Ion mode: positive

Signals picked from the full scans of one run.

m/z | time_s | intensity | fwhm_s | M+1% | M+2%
238.058 | 464 | 1.4e2 | 7 | - | -
607.265 | 477 | 1.2e2 | 7 | - | -
549.267 | 478 | 6.0e2 | 8 | 33 | 10
638.188 | 478 | 1.7e2 | 5 | 53 | -
567.276 | 479 | 3.0e2 | 8 | 34 | 8
531.258 | 479 | 1.3e2 | 7 | 30 | -
301.238 | 479 | 1.5e2 | 5 | 27 | -
387.154 | 546 | 1.2e3 | 11 | 31 | -
409.139 | 546 | 2.7e2 | 11 | - | -
267.112 | 546 | 1.1e2 | 7 | - | -
105.074 | 547 | 1.6e2 | 11 | 16 | -
474.218 | 547 | 1.4e2 | 10 | 33 | -
404.184 | 548 | 2.0e2 | 9 | 28 | -
795.272 | 549 | 1.1e2 | 10 | 57 | 22
433.215 | 549 | 9.3e1 | 15 | 27 | -
267.116 | 549 | 9.7e1 | 11 | - | -
418.199 | 550 | 1.8e2 | 13 | - | -
121.068 | 550 | 1.0e2 | 12 | - | -
790.314 | 550 | 9.7e1 | 9 | - | -
432.212 | 551 | 3.2e2 | 14 | - | -
337.220 | 613 | 1.2e2 | 10 | - | -
353.253 | 614 | 1.1e2 | 3 | - | -
353.250 | 617 | 2.6e2 | 8 | - | -
699.302 | 617 | 2.0e2 | 12 | 45 | -
404.317 | 617 | 8.3e1 | 7 | - | -
497.280 | 618 | 1.2e2 | 11 | - | -
659.313 | 618 | 9.1e1 | 13 | 43 | -
694.347 | 618 | 1.2e2 | 8 | - | -
381.243 | 622 | 1.6e2 | 13 | 24 | -
404.313 | 622 | 1.0e2 | 4 | 32 | -
390.301 | 622 | 9.1e1 | 11 | - | -
261.212 | 634 | 1.6e2 | 11 | - | -
699.301 | 634 | 9.8e2 | 11 | 38 | 18
694.347 | 634 | 4.9e2 | 11 | - | -
730.229 | 634 | 2.6e2 | 12 | - | -
705.279 | 634 | 1.4e2 | 7 | 56 | -
367.125 | 634 | 9.9e1 | 4 | - | -
497.280 | 634 | 9.8e1 | 10 | 42 | -
515.288 | 634 | 9.0e1 | 10 | - | -
353.248 | 635 | 7.9e2 | 12 | 27 | -
335.242 | 635 | 1.3e2 | 7 | 25 | -
731.234 | 636 | 1.4e2 | 13 | 44 | 32
704.274 | 636 | 8.5e1 | 9 | - | -
695.350 | 637 | 1.6e2 | 11 | - | -
476.246 | 639 | 5.6e2 | 11 | 29 | -
518.286 | 642 | 1.5e3 | 11 | 34 | 8
278.209 | 658 | 9.9e1 | 11 | - | -
577.244 | 658 | 9.6e1 | 3 | - | -
277.204 | 659 | 4.7e2 | 11 | - | -
333.227 | 667 | 2.2e2 | 12 | - | -
478.262 | 672 | 5.1e2 | 10 | 27 | -
520.301 | 676 | 1.5e3 | 10 | 32 | -
522.252 | 681 | 2.5e2 | 6 | 36 | -
353.250 | 681 | 2.3e2 | 9 | - | -
537.265 | 681 | 2.0e2 | 10 | - | -
701.319 | 685 | 8.9e1 | 9 | 39 | -
487.215 | 686 | 4.1e2 | 12 | 31 | 16
333.226 | 686 | 2.5e2 | 6 | - | -
469.204 | 686 | 2.5e2 | 12 | - | -
505.226 | 686 | 8.3e1 | 8 | - | -
982.454 | 688 | 1.9e2 | 7 | 49 | -
478.256 | 688 | 2.3e3 | 10 | 29 | -
460.257 | 688 | 8.7e1 | 9 | - | -
527.203 | 689 | 1.4e2 | 8 | - | -
983.456 | 689 | 9.1e1 | 8 | 80 | -
460.251 | 689 | 8.7e1 | 3 | - | -
452.214 | 691 | 1.1e2 | 9 | 25 | -
997.543 | 691 | 9.8e1 | 7 | 57 | 37
520.295 | 691 | 4.1e3 | 11 | 43 | 10
997.526 | 691 | 9.2e1 | 6 | 61 | -
542.285 | 692 | 2.0e2 | 6 | - | -
527.215 | 692 | 8.9e1 | 6 | - | -
1056.539 | 692 | 1.9e2 | 7 | 67 | 28
335.243 | 695 | 2.3e2 | 17 | - | -
579.243 | 695 | 2.1e2 | 13 | 29 | 15
537.266 | 695 | 7.0e2 | 9 | 33 | 11
532.311 | 695 | 1.8e2 | 9 | 41 | -
1051.526 | 696 | 3.1e2 | 6 | 69 | 26
261.213 | 696 | 1.8e2 | 9 | 22 | -
560.342 | 696 | 1.3e2 | 8 | - | -
543.250 | 696 | 9.5e1 | 3 | 55 | -
353.249 | 697 | 7.9e2 | 10 | 30 | 5
497.278 | 697 | 1.1e2 | 9 | 35 | -
546.322 | 697 | 1.3e2 | 8 | - | -
337.258 | 702 | 9.2e1 | 9 | - | -
522.248 | 705 | 3.7e2 | 11 | 31 | -
279.222 | 706 | 2.5e2 | 10 | 26 | -
454.269 | 709 | 8.9e1 | 9 | - | -
496.309 | 712 | 3.1e2 | 8 | - | -
497.306 | 712 | 8.4e1 | 5 | - | -
489.230 | 712 | 1.6e2 | 13 | 27 | -
335.242 | 713 | 2.0e2 | 12 | - | -
507.237 | 714 | 8.5e1 | 3 | - | -
454.263 | 727 | 7.1e2 | 8 | 25 | -
579.253 | 729 | 1.7e2 | 12 | 37 | -
496.302 | 730 | 1.9e3 | 9 | 33 | 8
522.319 | 735 | 3.6e2 | 9 | 32 | -
480.281 | 748 | 1.8e2 | 9 | 27 | -
522.318 | 751 | 1.0e3 | 8 | 32 | 7
874.457 | 779 | 8.4e1 | 11 | 31 | -
